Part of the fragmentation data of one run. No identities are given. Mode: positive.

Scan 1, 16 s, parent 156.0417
110.0113; 53 | 110.0692; 264 | 111.0540; 86 | 114.0678; 79 | 130.0275; 135 | 130.0626; 221 | 138.0512; 69 | 156.0432; 999

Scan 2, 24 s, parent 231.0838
86.0949; 132 | 97.0301; 60 | 100.0714; 75 | 113.0409; 75 | 113.9622; 48 | 114.0656; 132 | 115.0472; 60 | 129.0670; 60 | 139.9820; 102 | 141.0860; 57 | 144.9569; 48 | 149.0359; 69 | 160.9713; 87 | 165.1346; 69 | 166.0840; 63 | 168.0350; 84 | 173.0850; 75 | 174.0781; 69 | 175.1050; 78 | 184.0585; 63 | 194.0246; 87 | 195.0464; 93 | 196.9776; 69 | 197.0641; 54 | 198.9954; 60 | 204.1108; 66 | 212.0856; 42 | 212.1404; 42 | 213.0843; 57 | 214.1026; 72 | 215.1068; 69 | 231.0812; 999

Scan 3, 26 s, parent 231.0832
86.0960; 255 | 122.0628; 89 | 132.0994; 336 | 141.0590; 94 | 147.9499; 119 | 148.0651; 64 | 155.9740; 68 | 157.9597; 123 | 157.9772; 77 | 166.0863; 85 | 168.1389; 68 | 174.0601; 111 | 175.0688; 81 | 183.0277; 81 | 183.1667; 81 | 184.1225; 153 | 186.0115; 81 | 186.1098; 102 | 189.0526; 85 | 192.9814; 72 | 196.0950; 94 | 196.1250; 68 | 198.0669; 179 | 212.0439; 98 | 212.0892; 128 | 214.0719; 98 | 215.1545; 128 | 220.0297; 145 | 231.0825; 999

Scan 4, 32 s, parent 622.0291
123.0366; 29 | 132.1014; 55 | 140.0696; 26 | 182.0794; 27 | 182.9654; 31 | 185.0124; 31 | 185.9802; 33 | 204.0480; 26 | 204.7970; 40 | 244.9202; 33 | 245.9428; 33 | 247.9330; 112 | 269.9362; 39 | 274.9423; 27 | 278.9539; 33 | 289.9492; 41 | 309.9550; 52 | 326.1137; 30 | 331.9644; 38 | 332.9472; 43 | 351.1403; 28 | 373.0862; 32 | 413.9775; 99 | 415.9764; 38 | 418.0740; 29 | 428.1271; 34 | 432.0946; 29 | 458.9716; 32 | 474.1766; 28 | 475.9968; 35 | 508.1388; 27 | 531.1286; 30 | 540.0113; 121 | 547.9999; 27 | 619.2582; 33 | 622.0295; 999

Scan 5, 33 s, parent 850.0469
182.0795; 47 | 245.9359; 43 | 299.9242; 67 | 543.9538; 44 | 583.9754; 65 | 607.9581; 49 | 655.9731; 40 | 675.9772; 47 | 807.9995; 999 | 809.0056; 126 | 850.0500; 310

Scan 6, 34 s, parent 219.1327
84.0385; 111 | 85.0127; 89 | 102.0574; 94 | 115.0821; 123 | 118.0844; 230 | 138.0193; 119 | 142.0565; 85 | 143.9908; 68 | 146.0516; 98 | 155.1109; 153 | 157.0762; 111 | 172.1340; 115 | 173.1266; 106 | 175.0837; 89 | 176.0683; 68 | 195.0470; 119 | 200.0645; 179 | 201.1195; 115 | 202.0905; 98 | 219.1354; 999

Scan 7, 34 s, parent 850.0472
175.9866; 45 | 222.0606; 50 | 330.1153; 40 | 431.9544; 44 | 563.9698; 47 | 655.9687; 41 | 675.9677; 116 | 807.9992; 999 | 809.0143; 145 | 847.2903; 41 | 850.0446; 226

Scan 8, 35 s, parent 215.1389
84.0814; 465 | 96.0470; 581 | 96.0818; 465 | 98.0614; 604 | 111.0312; 488 | 116.0686; 581 | 123.0547; 465 | 132.1023; 743 | 137.0710; 906 | 147.0371; 697 | 156.1219; 372 | 157.0485; 813 | 160.9996; 627 | 161.0651; 255 | 168.0090; 279 | 168.0629; 836 | 171.1120; 604 | 178.0511; 511 | 179.0789; 999 | 180.0533; 767 | 180.0826; 348 | 181.0681; 883 | 194.9753; 557 | 195.0225; 789 | 197.0925; 674 | 199.7817; 743 | 200.8497; 488 | 203.9306; 418

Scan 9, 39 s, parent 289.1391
81.0356; 78 | 129.0697; 93 | 130.0510; 102 | 133.0732; 81 | 144.0974; 87 | 144.1390; 93 | 146.0782; 116 | 147.0945; 102 | 154.1310; 93 | 159.0828; 128 | 163.0813; 197 | 172.0666; 87 | 175.0868; 113 | 176.0939; 87 | 181.0973; 122 | 189.1005; 165 | 191.0800; 171 | 193.0935; 78 | 198.0819; 116 | 198.1117; 90 | 199.0508; 93 | 199.0733; 128 | 204.1333; 87 | 205.0960; 81 | 217.0945; 276 | 226.1259; 139 | 235.1044; 163 | 241.1110; 90 | 249.9239; 87 | 253.1198; 226 | 263.8054; 102 | 271.0796; 87 | 271.1302; 378 | 272.1465; 87 | 287.1214; 96 | 289.1357; 999

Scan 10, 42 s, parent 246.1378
84.0422; 272 | 85.0131; 291 | 99.0787; 320 | 116.0668; 243 | 118.0828; 669 | 122.0253; 252 | 127.0640; 252 | 130.0502; 243 | 141.0946; 262 | 143.1180; 534 | 147.1105; 310 | 157.0974; 223 | 158.0934; 243 | 166.0663; 262 | 166.0871; 999 | 170.9545; 233 | 173.0874; 262 | 175.1194; 223 | 181.0841; 388 | 185.0958; 281 | 186.1133; 272 | 187.0495; 310 | 187.1114; 339 | 188.1239; 281 | 200.0990; 252 | 200.1295; 980 | 202.1166; 369 | 212.0969; 233 | 218.1375; 223 | 223.0782; 223 | 226.9976; 233 | 227.0981; 310 | 228.1178; 349 | 229.0778; 301 | 236.1052; 388 | 246.1405; 882

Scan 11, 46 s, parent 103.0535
77.0370; 55 | 79.0176; 53 | 97.0341; 127 | 103.0537; 999

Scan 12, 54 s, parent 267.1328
95.0462; 44 | 98.9704; 44 | 104.0632; 53 | 120.0792; 999 | 121.0879; 117 | 123.1153; 44 | 130.0857; 49 | 133.0470; 42 | 147.0733; 49 | 153.0397; 42 | 162.0645; 42 | 166.0594; 51 | 176.1046; 81 | 191.0409; 81 | 206.0841; 65 | 207.0873; 47 | 222.1071; 49 | 223.0664; 49 | 230.0431; 42 | 238.0161; 105 | 249.0841; 51 | 249.1218; 59 | 251.0939; 47 | 254.9617; 59 | 257.0972; 65 | 267.1310; 382

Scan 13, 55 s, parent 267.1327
93.0625; 51 | 99.0770; 77 | 120.0793; 999 | 121.0731; 85 | 122.0869; 100 | 130.0495; 51 | 134.9406; 77 | 137.0232; 67 | 138.0480; 56 | 150.0820; 56 | 156.0762; 49 | 165.0360; 64 | 165.0512; 59 | 166.0874; 136 | 180.1054; 54 | 188.1052; 77 | 202.0648; 62 | 204.0881; 54 | 205.0421; 62 | 205.0973; 56 | 213.1030; 62 | 216.0598; 51 | 218.0781; 59 | 222.0738; 62 | 223.1145; 67 | 235.8885; 49 | 240.1348; 67 | 248.0860; 51 | 249.1163; 108 | 250.1306; 64 | 251.2134; 51 | 252.0487; 67 | 264.9545; 69 | 265.1205; 64 | 267.1353; 354

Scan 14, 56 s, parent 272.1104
84.0832; 53 | 85.1010; 58 | 100.0766; 46 | 110.0693; 58 | 127.0831; 62 | 130.0846; 90 | 132.9573; 48 | 147.0851; 81 | 155.0921; 60 | 157.0483; 48 | 157.9913; 78 | 180.0579; 64 | 185.0632; 48 | 188.0860; 53 | 191.0727; 71 | 195.1140; 81 | 198.0628; 58 | 202.0214; 53 | 206.0732; 62 | 209.0851; 74 | 211.0419; 51 | 212.0851; 67 | 215.1507; 55 | 216.1019; 64 | 223.1117; 78 | 227.0824; 48 | 227.1295; 58 | 227.1637; 64 | 228.0585; 53 | 253.0681; 69 | 254.0262; 55 | 255.1532; 76 | 256.1187; 55 | 257.0670; 64 | 264.1045; 64 | 272.1107; 999

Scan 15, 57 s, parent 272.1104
84.9583; 120 | 114.0356; 178 | 119.0164; 159 | 127.0848; 197 | 135.0138; 120 | 135.0888; 101 | 136.0780; 187 | 138.0011; 154 | 151.0332; 106 | 153.0646; 120 | 155.0827; 221 | 156.0730; 154 | 159.1121; 197 | 173.0490; 183 | 175.1397; 187 | 181.0236; 120 | 191.0250; 115 | 195.1160; 106 | 205.0930; 130 | 206.0493; 115 | 207.1113; 110 | 210.0654; 168 | 214.0337; 173 | 218.0502; 130 | 219.1132; 115 | 229.0775; 173 | 232.9135; 115 | 235.1098; 192 | 237.1163; 202 | 241.8498; 144 | 243.0538; 192 | 252.0699; 120 | 253.1092; 197 | 254.0708; 125 | 255.0223; 149 | 272.1101; 999

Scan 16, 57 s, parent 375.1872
86.0975; 360 | 87.0567; 137 | 101.0707; 124 | 102.0535; 120 | 133.0810; 154 | 136.0626; 999 | 147.1139; 146 | 149.0611; 236 | 159.0764; 120 | 177.0312; 124 | 185.7900; 159 | 189.1258; 193 | 195.0814; 163 | 199.1177; 141 | 199.1776; 146 | 204.1411; 141 | 207.9128; 120 | 210.9844; 124 | 211.1154; 129 | 212.0397; 137 | 215.1408; 163 | 228.9990; 129 | 230.1065; 129 | 240.0930; 214 | 254.9949; 180 | 256.9753; 129 | 281.0825; 129 | 294.1440; 141 | 327.0460; 124 | 327.1197; 146 | 357.1824; 197 | 360.0932; 141 | 373.1176; 129 | 373.1968; 206 | 373.2816; 201 | 375.1887; 716

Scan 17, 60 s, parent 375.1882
84.0418; 121 | 84.0809; 117 | 119.0530; 129 | 136.0616; 999 | 144.0594; 102 | 147.0792; 178 | 153.0012; 98 | 161.0877; 98 | 162.0506; 117 | 175.1009; 106 | 179.0764; 98 | 189.1056; 110 | 199.1824; 121 | 199.9943; 110 | 201.1223; 178 | 202.0590; 98 | 205.0471; 106 | 213.0886; 117 | 215.1340; 136 | 225.0365; 102 | 229.1195; 208 | 230.0734; 121 | 240.0765; 193 | 243.0675; 246 | 243.1107; 125 | 243.1312; 98 | 258.1493; 174 | 275.1916; 129 | 325.1367; 125 | 328.1391; 114 | 341.1400; 98 | 357.1715; 136 | 359.6722; 110 | 372.7986; 136 | 373.2085; 136 | 375.1890; 140

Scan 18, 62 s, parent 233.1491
96.0398; 160 | 110.9729; 87 | 114.0827; 121 | 116.9640; 141 | 119.0482; 58 | 132.1009; 102 | 134.9758; 184 | 137.0634; 121 | 144.0818; 107 | 148.1008; 112 | 149.0149; 141 | 149.0946; 82 | 151.0847; 116 | 155.0668; 145 | 160.0686; 116 | 162.9898; 136 | 163.0770; 78 | 169.1310; 102 | 178.9102; 107 | 183.0898; 155 | 187.1439; 340 | 188.0354; 102 | 190.9624; 107 | 214.1061; 97 | 215.0752; 112 | 215.1353; 291 | 216.1191; 92 | 217.0812; 97 | 233.1506; 999

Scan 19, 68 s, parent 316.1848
83.0460; 338 | 86.0977; 959 | 88.0426; 230 | 132.1041; 317 | 145.0849; 317 | 149.0588; 419 | 155.1137; 257 | 164.0748; 344 | 171.1102; 290 | 183.0643; 290 | 183.1129; 526 | 186.0867; 783 | 187.0717; 790 | 189.0713; 257 | 199.1086; 412 | 201.1003; 439 | 201.1257; 716 | 203.1019; 304 | 213.1238; 283 | 215.1438; 580 | 217.1177; 405 | 228.1187; 317 | 230.0458; 223 | 243.1275; 317 | 254.1466; 283 | 266.1659; 257 | 272.0607; 243 | 282.1578; 270 | 287.0102; 277 | 296.1332; 263 | 298.8198; 277 | 311.1770; 283 | 314.1275; 331 | 314.1620; 547 | 314.6844; 270 | 316.1873; 999

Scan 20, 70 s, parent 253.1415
84.0809; 317 | 96.0808; 271 | 103.0584; 252 | 112.0495; 355 | 120.0775; 934 | 121.0835; 579 | 122.0562; 289 | 131.9686; 299 | 137.0449; 401 | 147.1185; 252 | 148.1095; 840 | 150.0584; 261 | 156.0830; 373 | 160.1125; 280 | 166.0863; 999 | 175.0964; 327 | 175.1227; 980 | 176.0874; 289 | 178.0629; 261 | 182.1258; 271 | 186.0922; 299 | 192.9958; 271 | 196.1199; 271 | 206.0970; 542 | 208.1229; 280 | 217.0949; 542 | 219.1146; 476 | 229.0822; 261 | 231.0133; 280 | 234.0648; 355 | 236.1057; 485 | 236.7691; 327 | 237.1285; 355 | 244.1624; 373 | 244.2121; 317 | 245.1730; 280

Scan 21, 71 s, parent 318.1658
84.0812; 133 | 86.0969; 368 | 120.0608; 169 | 126.0960; 125 | 127.0714; 103 | 130.0872; 128 | 145.0564; 150 | 145.0912; 120 | 158.0922; 248 | 159.0758; 354 | 160.0807; 144 | 166.0645; 122 | 186.0831; 370 | 187.0685; 256 | 197.1231; 114 | 199.0125; 112 | 199.1078; 166 | 201.1211; 999 | 202.1291; 155 | 203.1066; 234 | 203.1339; 106 | 204.1040; 234 | 205.0803; 128 | 210.0766; 112 | 215.1362; 705 | 216.1435; 185 | 228.1339; 193 | 229.1201; 455 | 275.0951; 150 | 283.1212; 106 | 299.1641; 122 | 300.1151; 125 | 300.1582; 436 | 316.1306; 152 | 316.1829; 882 | 318.1673; 642

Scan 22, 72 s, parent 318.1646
86.0954; 617 | 90.0535; 91 | 102.0576; 93 | 132.1056; 93 | 136.0742; 145 | 141.0658; 155 | 141.1046; 113 | 145.0837; 95 | 147.1111; 127 | 156.1031; 105 | 159.0838; 113 | 171.1127; 145 | 183.1102; 105 | 186.0847; 258 | 187.0740; 95 | 188.1177; 87 | 189.0791; 157 | 189.1235; 264 | 197.1308; 91 | 200.1022; 91 | 201.1229; 999 | 202.0853; 93 | 202.1280; 101 | 203.1020; 139 | 203.1405; 89 | 213.1600; 113 | 215.0997; 87 | 215.1414; 266 | 229.1158; 375 | 254.1523; 99 | 275.0111; 111 | 300.1574; 145 | 302.1635; 93 | 316.1497; 278 | 316.1849; 587 | 318.1669; 688

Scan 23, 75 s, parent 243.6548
83.0622; 118 | 84.0444; 122 | 84.0833; 145 | 86.0946; 420 | 87.0996; 122 | 95.0590; 113 | 101.0725; 285 | 123.0576; 131 | 130.0594; 122 | 131.0707; 122 | 143.1159; 226 | 152.0784; 122 | 158.0633; 118 | 164.0777; 118 | 165.8777; 140 | 166.0663; 113 | 169.1277; 122 | 175.1178; 511 | 187.1433; 999 | 188.1410; 230 | 196.0241; 113 | 197.0760; 249 | 202.1685; 154 | 209.0948; 113 | 210.0393; 122 | 215.0939; 140 | 215.1394; 276 | 220.1215; 113 | 225.0892; 185 | 225.1567; 312 | 231.1272; 185 | 237.8632; 158 | 242.0569; 127 | 242.1097; 158 | 242.1374; 190

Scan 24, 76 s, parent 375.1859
84.0429; 256 | 86.0972; 228 | 87.0530; 146 | 102.0505; 129 | 130.0855; 360 | 132.1024; 121 | 133.0612; 115 | 147.1110; 166 | 157.0619; 135 | 166.0944; 121 | 181.0575; 186 | 188.0693; 144 | 198.0871; 169 | 203.1302; 155 | 205.0969; 256 | 211.1380; 115 | 215.1398; 526 | 216.0783; 118 | 216.0938; 169 | 217.1148; 191 | 229.1180; 189 | 231.1682; 180 | 244.0916; 999 | 247.1280; 234 | 277.1177; 132 | 295.1419; 135 | 355.1518; 160 | 356.1912; 231 | 357.1625; 175 | 357.2066; 205 | 358.1498; 158 | 359.1295; 118 | 373.1789; 256 | 373.2116; 338 | 373.2498; 172 | 375.1874; 861

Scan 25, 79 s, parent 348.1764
83.0612; 97 | 84.0775; 135 | 144.0654; 141 | 162.0499; 160 | 171.0761; 119 | 188.1019; 100 | 189.0845; 852 | 190.0895; 191 | 201.1246; 163 | 216.0971; 238 | 217.0779; 999 | 218.0838; 216 | 225.1165; 100 | 227.0255; 106 | 228.0307; 100 | 232.1044; 110 | 243.1367; 247 | 254.1561; 128 | 261.1362; 125 | 284.1582; 122 | 286.1350; 160 | 300.1755; 122 | 302.1552; 110 | 305.0764; 100 | 318.1219; 103 | 326.1500; 125 | 329.1643; 100 | 330.1693; 272 | 331.0952; 106 | 331.1595; 191 | 333.1308; 100 | 337.1151; 113 | 346.1221; 169 | 346.1553; 307 | 346.1880; 357 | 348.1720; 463

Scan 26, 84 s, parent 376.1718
85.0269; 77 | 85.0453; 82 | 86.0974; 115 | 87.1013; 93 | 130.0681; 80 | 132.1010; 349 | 136.0748; 131 | 137.0691; 110 | 143.1145; 110 | 150.0558; 82 | 173.0951; 119 | 181.0614; 139 | 187.1075; 110 | 188.0682; 79 | 189.1257; 108 | 197.1323; 88 | 199.0704; 170 | 200.0493; 124 | 201.1209; 102 | 204.1158; 84 | 205.0831; 93 | 217.0807; 542 | 218.0857; 122 | 225.0592; 90 | 226.0812; 99 | 243.1378; 102 | 244.0844; 199 | 245.0763; 626 | 246.0966; 90 | 247.1290; 113 | 264.1015; 88 | 358.1650; 113 | 359.1678; 99 | 374.1197; 79 | 374.2155; 82 | 376.1705; 999

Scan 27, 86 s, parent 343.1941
84.0813; 888 | 86.0979; 515 | 130.0650; 737 | 136.0732; 999 | 146.0785; 293 | 148.0560; 309 | 154.0704; 333 | 155.0798; 579 | 156.0815; 373 | 164.0704; 412 | 165.0573; 285 | 182.0538; 325 | 183.0634; 349 | 201.1238; 587 | 212.1126; 460 | 218.0745; 396 | 229.1188; 428 | 229.1567; 602 | 246.1072; 357 | 257.1164; 301 | 265.1189; 380 | 284.1299; 428 | 285.1416; 420 | 286.1444; 357 | 298.1427; 507 | 299.1468; 341 | 309.1395; 555 | 323.2075; 341 | 325.0584; 325 | 325.1388; 317 | 326.1572; 349 | 326.1824; 404 | 327.1274; 293 | 334.1626; 380 | 341.1558; 460 | 341.1855; 349

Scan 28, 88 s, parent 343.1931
84.0832; 73 | 86.0966; 128 | 90.0566; 61 | 125.0744; 67 | 129.1028; 64 | 130.0594; 116 | 136.0742; 138 | 147.1080; 58 | 153.0602; 58 | 155.0826; 192 | 183.1132; 59 | 194.0749; 62 | 197.1321; 100 | 199.1058; 71 | 202.0825; 56 | 216.1036; 49 | 229.1543; 282 | 235.1102; 91 | 239.1463; 114 | 254.9937; 69 | 266.1464; 51 | 284.1350; 267 | 285.1443; 159 | 309.1428; 81 | 315.1312; 91 | 324.1529; 61 | 325.0866; 54 | 325.1167; 81 | 325.1803; 56 | 326.1339; 49 | 326.1684; 138 | 327.0597; 52 | 341.1234; 71 | 341.1443; 119 | 341.2225; 69 | 343.1898; 999

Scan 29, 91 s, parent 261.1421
81.0502; 105 | 86.0598; 86 | 86.0954; 255 | 90.0558; 153 | 95.0501; 89 | 129.1013; 112 | 130.0867; 131 | 132.0816; 121 | 132.1004; 80 | 146.0789; 150 | 147.0708; 89 | 150.1217; 83 | 152.0668; 96 | 154.0569; 96 | 157.0849; 128 | 159.0930; 153 | 160.0768; 160 | 168.0196; 89 | 174.0612; 83 | 181.0557; 83 | 182.0629; 140 | 188.0688; 188 | 189.1208; 128 | 189.9511; 83 | 190.0368; 86 | 193.1041; 99 | 198.1152; 262 | 199.1196; 102 | 200.0609; 236 | 210.1309; 89 | 218.1058; 86 | 237.0888; 105 | 241.1569; 93 | 245.0632; 83 | 251.0827; 86 | 261.1405; 999

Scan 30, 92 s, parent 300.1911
86.0950; 327 | 110.0692; 197 | 114.0534; 200 | 114.0635; 185 | 136.0596; 120 | 139.0527; 151 | 141.1030; 333 | 151.0351; 111 | 155.1218; 151 | 156.0788; 148 | 156.0997; 123 | 159.0789; 234 | 164.0826; 278 | 169.0958; 506 | 183.1547; 185 | 185.1305; 151 | 187.1053; 166 | 189.1161; 126 | 197.0819; 160 | 209.0838; 139 | 210.0858; 108 | 211.1431; 154 | 229.1548; 999 | 232.1420; 105 | 254.1259; 120 | 255.0792; 139 | 257.0363; 108 | 270.1100; 126 | 282.0961; 170 | 283.1342; 126 | 291.1409; 130 | 293.1281; 108 | 293.1816; 176 | 298.1368; 299 | 298.1644; 222 | 300.1894; 595

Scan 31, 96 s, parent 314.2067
84.0802; 355 | 86.0985; 924 | 98.9858; 330 | 101.0690; 520 | 116.0733; 892 | 120.0767; 347 | 126.0590; 330 | 136.0775; 355 | 143.1176; 338 | 147.1076; 305 | 149.0617; 487 | 157.0832; 380 | 169.1313; 586 | 173.0566; 347 | 181.0550; 322 | 184.0703; 363 | 185.0838; 520 | 187.1020; 314 | 187.1445; 355 | 198.1348; 322 | 215.1393; 512 | 216.1002; 743 | 229.1529; 561 | 234.0697; 330 | 242.1218; 388 | 245.1672; 396 | 272.1706; 479 | 281.1597; 297 | 284.1298; 792 | 285.1423; 520 | 296.1403; 429 | 296.8209; 322 | 298.1120; 305 | 312.1309; 322 | 312.1643; 371 | 314.2052; 999

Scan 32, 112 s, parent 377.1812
84.0793; 310 | 86.0954; 224 | 136.0749; 522 | 137.0627; 175 | 138.0619; 212 | 147.1160; 220 | 166.0829; 265 | 168.0913; 179 | 171.1152; 241 | 182.0760; 192 | 203.0748; 269 | 212.1040; 294 | 214.0839; 192 | 229.1443; 175 | 249.1216; 228 | 256.0979; 232 | 263.1339; 416 | 279.1070; 175 | 295.0975; 359 | 299.0769; 196 | 301.1166; 396 | 302.1444; 298 | 311.1397; 241 | 315.1615; 204 | 319.1346; 196 | 326.1364; 192 | 331.1142; 184 | 343.0951; 204 | 343.1278; 424 | 358.2097; 175 | 359.1190; 314 | 359.1643; 228 | 370.6856; 200 | 375.1492; 265 | 375.1787; 449 | 377.1796; 999

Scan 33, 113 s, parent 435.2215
86.0946; 49 | 120.0803; 127 | 136.0734; 158 | 187.1074; 42 | 193.0950; 112 | 194.1017; 75 | 201.1224; 48 | 215.1371; 999 | 216.1412; 106 | 267.1324; 50 | 318.1449; 75 | 435.2245; 157

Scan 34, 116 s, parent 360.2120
86.0959; 255 | 102.0535; 163 | 116.0714; 77 | 120.0815; 227 | 129.1000; 58 | 130.0874; 56 | 132.1001; 174 | 143.1157; 51 | 168.0770; 50 | 183.1121; 75 | 185.0894; 67 | 185.1297; 49 | 191.1179; 63 | 197.1297; 93 | 200.0949; 63 | 201.1219; 482 | 202.1279; 42 | 215.1382; 154 | 217.1417; 50 | 219.1081; 55 | 229.1185; 999 | 230.1234; 57 | 243.1332; 424 | 244.1407; 79 | 246.1266; 43 | 247.1102; 144 | 258.1357; 62 | 261.1441; 130 | 269.1750; 56 | 324.1557; 52 | 357.2496; 50 | 358.1053; 50 | 358.1513; 103 | 358.1925; 191 | 360.2089; 531

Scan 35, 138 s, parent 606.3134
136.0743; 195 | 182.0812; 64 | 201.1235; 46 | 207.1163; 41 | 215.1382; 999 | 216.1408; 147 | 265.1188; 99 | 293.1159; 233 | 392.1899; 47 | 603.1966; 42 | 603.3196; 74 | 604.1996; 73 | 604.3292; 56 | 606.3153; 419

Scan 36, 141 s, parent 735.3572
86.0975; 106 | 120.0790; 145 | 129.0637; 50 | 171.1106; 129 | 174.0904; 49 | 187.1458; 93 | 200.1421; 109 | 215.1406; 103 | 235.1085; 62 | 244.0901; 46 | 245.1126; 670 | 246.1165; 182 | 247.1179; 50 | 249.1217; 252 | 277.1198; 343 | 326.1653; 50 | 329.1214; 48 | 346.1603; 156 | 360.0903; 49 | 372.1919; 48 | 390.2057; 57 | 391.1758; 56 | 393.1584; 48 | 393.2112; 46 | 459.1632; 48 | 491.2470; 155 | 493.2265; 99 | 528.1183; 48 | 669.2352; 51 | 709.2342; 47 | 732.2705; 58 | 732.3318; 58 | 732.3911; 78 | 733.3357; 119 | 733.4103; 49 | 735.3560; 999

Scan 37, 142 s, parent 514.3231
86.0959; 117 | 120.0821; 56 | 187.1071; 999 | 187.1425; 57 | 188.1108; 45 | 197.1259; 70 | 201.1255; 59 | 215.1400; 48 | 263.1370; 42 | 300.1938; 161 | 328.2293; 42 | 512.2755; 53 | 512.3212; 58 | 514.3232; 470

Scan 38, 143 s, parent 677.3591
86.0971; 103 | 90.1163; 65 | 120.0827; 144 | 136.0725; 85 | 143.1209; 100 | 171.1118; 166 | 172.0736; 60 | 197.1308; 63 | 201.1220; 53 | 205.0919; 86 | 213.1232; 57 | 215.1373; 65 | 223.1076; 71 | 243.1237; 58 | 271.1373; 53 | 319.1419; 126 | 320.1383; 58 | 331.1207; 58 | 342.1815; 60 | 356.1945; 76 | 377.1503; 71 | 387.2020; 106 | 395.1996; 59 | 418.2206; 62 | 459.2460; 84 | 485.7412; 54 | 490.2391; 83 | 525.2090; 56 | 549.2187; 58 | 575.3457; 54 | 674.2602; 88 | 674.3338; 245 | 675.2490; 70 | 675.3613; 173 | 675.8400; 109 | 677.3644; 999

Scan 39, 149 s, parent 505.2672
86.0957; 123 | 120.0792; 155 | 132.1054; 42 | 173.0901; 60 | 183.1437; 41 | 201.1230; 66 | 202.1198; 42 | 229.1208; 117 | 229.1542; 999 | 230.1532; 84 | 249.0936; 48 | 249.1246; 42 | 249.1693; 42 | 263.1409; 44 | 332.2039; 44 | 422.1752; 40 | 440.2053; 44 | 494.8138; 50 | 502.1300; 42 | 502.2223; 40 | 502.2716; 49 | 503.2550; 110 | 505.2620; 141

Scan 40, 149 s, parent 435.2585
86.0969; 430 | 120.0821; 923 | 121.0806; 166 | 129.1036; 392 | 136.0817; 173 | 141.1024; 200 | 146.0348; 324 | 147.0453; 305 | 156.0748; 170 | 185.1663; 490 | 213.1599; 354 | 220.1055; 151 | 223.1071; 999 | 226.1179; 185 | 229.0671; 147 | 261.1667; 166 | 263.0690; 185 | 265.0854; 177 | 284.1474; 155 | 290.0871; 196 | 291.0616; 268 | 292.1602; 151 | 315.0895; 170 | 317.1248; 158 | 344.8972; 147 | 348.1214; 682 | 349.1303; 189 | 350.1318; 196 | 352.1778; 158 | 418.1346; 158 | 419.1562; 204 | 419.1980; 370 | 420.1708; 155 | 433.2075; 173 | 433.2513; 253 | 435.2612; 584

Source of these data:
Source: Mus musculus
Instrument: maXis
Material: feces
Treatment: control with PIC
Project: CalTech murine model autism study
Keywords: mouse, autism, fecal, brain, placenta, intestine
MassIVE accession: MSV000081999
